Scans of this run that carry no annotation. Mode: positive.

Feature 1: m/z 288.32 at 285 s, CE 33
88.00(1990)
105.95(9999)
107.00(519)
229.26(653)
243.28(459)
245.26(449)
259.31(335)
269.26(2484)
270.25(1755)
271.19(355)

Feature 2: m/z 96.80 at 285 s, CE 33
68.94(97)
96.89(9999)

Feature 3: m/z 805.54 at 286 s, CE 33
610.93(1050)
611.55(5693)
643.37(9232)
773.41(9999)
774.46(565)

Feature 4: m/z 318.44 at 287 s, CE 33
256.29(9999)
257.26(1659)
300.39(1102)

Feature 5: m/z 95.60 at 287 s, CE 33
94.91(3774)
95.98(9999)

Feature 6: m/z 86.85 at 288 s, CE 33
68.95(152)
86.97(9999)

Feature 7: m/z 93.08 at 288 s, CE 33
60.94(9349)
74.97(311)
92.84(9999)

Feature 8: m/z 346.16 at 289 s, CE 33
172.94(749)
195.09(1405)
212.96(9999)
235.19(333)
275.24(5034)
293.20(6157)
311.05(3447)

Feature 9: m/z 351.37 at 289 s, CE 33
235.09(4375)
236.17(434)
253.30(1395)
281.23(6742)
282.29(678)
315.31(654)
332.60(673)
333.26(9999)
334.38(1704)

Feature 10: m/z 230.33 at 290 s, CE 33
212.27(9999)
213.22(1932)

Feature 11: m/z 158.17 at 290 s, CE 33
56.94(222)
101.89(7187)
102.98(238)
116.03(506)
138.92(260)
158.09(9999)

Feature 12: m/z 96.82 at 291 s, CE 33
95.81(9999)
96.96(5004)

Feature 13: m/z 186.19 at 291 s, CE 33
56.82(7099)
70.95(9999)
84.89(6757)
98.89(984)
110.05(450)
112.92(784)
153.08(343)
166.99(820)
168.00(582)
169.06(1410)

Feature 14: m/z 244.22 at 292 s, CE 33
226.17(9999)

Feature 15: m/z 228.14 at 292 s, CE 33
96.93(366)
109.09(392)
151.08(361)
158.91(586)
175.05(5829)
193.19(9999)
210.18(3889)
211.13(7563)

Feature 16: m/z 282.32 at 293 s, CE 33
250.28(9999)
251.28(1205)

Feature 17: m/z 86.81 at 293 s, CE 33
68.94(112)
87.02(9999)

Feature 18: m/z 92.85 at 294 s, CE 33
60.91(4226)
74.76(138)
92.97(9999)

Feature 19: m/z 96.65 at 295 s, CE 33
69.05(78)
96.91(9999)

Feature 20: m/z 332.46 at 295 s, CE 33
270.37(9999)
271.33(1755)
295.35(488)
313.26(865)
314.35(1728)
315.23(745)

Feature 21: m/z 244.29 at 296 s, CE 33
226.36(9999)
227.31(1449)

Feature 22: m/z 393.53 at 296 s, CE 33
361.27(9999)
362.30(2141)

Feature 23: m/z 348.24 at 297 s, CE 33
173.09(905)
195.20(1620)
212.89(9999)
295.28(2148)
312.94(1515)

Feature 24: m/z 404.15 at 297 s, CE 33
387.18(9999)

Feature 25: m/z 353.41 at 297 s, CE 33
235.22(3254)
253.15(824)
317.36(657)
324.26(715)
325.30(4763)
326.37(2048)
335.31(9999)
336.31(1725)

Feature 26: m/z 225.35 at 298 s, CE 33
100.03(9999)
101.05(545)
143.00(659)
207.26(413)

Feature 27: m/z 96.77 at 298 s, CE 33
95.91(9999)
96.97(3613)

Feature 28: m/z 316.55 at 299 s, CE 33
102.02(483)
105.88(9999)
106.77(448)
134.98(595)
136.09(429)
272.33(315)
298.37(4394)
299.43(1241)

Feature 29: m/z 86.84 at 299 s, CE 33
68.92(126)
86.91(9999)

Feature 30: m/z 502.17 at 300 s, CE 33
229.33(758)
230.90(349)
254.45(468)
257.09(371)
269.28(2317)
273.17(390)
284.43(451)
287.40(5605)
301.23(364)
305.27(9999)
361.53(416)
375.37(371)
395.43(375)
412.49(677)
420.49(794)
431.39(360)
433.26(469)
442.24(751)
443.28(521)
449.34(1529)
455.45(696)
456.57(321)
458.26(318)
464.35(391)
465.17(345)
466.16(376)
467.50(1017)
469.32(570)
470.34(484)
471.48(628)
482.71(751)
483.52(2534)
484.71(1738)
485.52(982)
486.82(339)
492.16(530)

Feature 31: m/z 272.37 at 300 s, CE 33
85.01(2256)
98.79(676)
134.68(418)
137.05(386)
199.25(441)
201.25(391)
212.33(336)
213.23(457)
215.23(564)
226.91(373)
242.99(565)
253.34(2524)
254.40(9999)
255.35(3911)

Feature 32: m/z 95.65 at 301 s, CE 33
94.99(3520)
96.01(9999)

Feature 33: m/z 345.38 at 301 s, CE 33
105.97(383)
193.21(876)
245.30(622)
272.33(1063)
273.45(635)
274.50(303)
284.55(371)
289.35(373)
291.26(720)
298.27(1394)
299.21(1576)
300.07(472)
301.20(414)
302.30(770)
309.11(2160)
311.37(558)
312.42(1092)
313.25(427)
314.39(482)
325.55(303)
326.62(5981)
327.38(9999)
328.28(2180)

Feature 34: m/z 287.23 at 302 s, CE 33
109.03(648)
118.97(303)
122.97(326)
133.06(336)
135.03(500)
137.13(320)
144.99(693)
147.13(361)
149.05(364)
159.13(447)
161.09(412)
162.98(467)
171.22(346)
173.05(668)
175.20(564)
177.21(739)
185.11(579)
187.13(1140)
189.16(583)
191.15(331)
199.05(962)
201.17(539)
203.10(688)
205.15(377)
213.25(1102)
215.13(565)
217.23(531)
219.08(1371)
227.24(761)
229.21(1484)
231.04(814)
243.14(545)
245.33(594)
259.25(1457)
269.14(9999)
270.37(1008)

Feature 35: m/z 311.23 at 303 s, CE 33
237.05(2849)
255.19(4665)
293.15(9999)

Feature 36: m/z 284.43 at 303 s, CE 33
84.88(4084)
85.81(865)
109.08(914)
121.07(1066)
121.90(1183)
132.92(928)
145.23(995)
160.96(1527)
171.29(1261)
183.16(884)
185.21(960)
186.17(1284)
189.51(917)
209.15(1848)
210.17(1026)
213.67(1483)
216.84(6650)
222.79(2318)
223.88(1262)
224.75(2800)
226.93(1341)
228.37(4731)
237.10(963)
241.05(3418)
247.45(2285)
251.31(6152)
252.37(1438)
253.20(3872)
254.31(767)
255.30(2025)
257.30(1382)
265.13(9999)
266.36(7568)
267.26(9550)
271.11(784)
284.53(2055)

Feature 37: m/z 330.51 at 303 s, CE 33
102.12(388)
106.04(612)
268.44(856)
276.25(910)
286.41(667)
293.54(540)
294.24(4223)
295.32(965)
311.48(590)
312.47(9999)
313.44(2291)

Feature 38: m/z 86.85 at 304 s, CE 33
69.00(104)
86.88(9999)

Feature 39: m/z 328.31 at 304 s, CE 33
257.29(473)
275.35(8852)
282.30(658)
293.18(9999)
310.36(1544)
311.44(354)

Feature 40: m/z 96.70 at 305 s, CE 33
95.89(9999)
96.84(2688)

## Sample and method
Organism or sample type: Nicotiana tabacum
Material: leaf
Strain: White Burley
Method: LC-MS positive ion mode, Thermo LTQ
Study: M-CMV infected Nicotiana tabacum
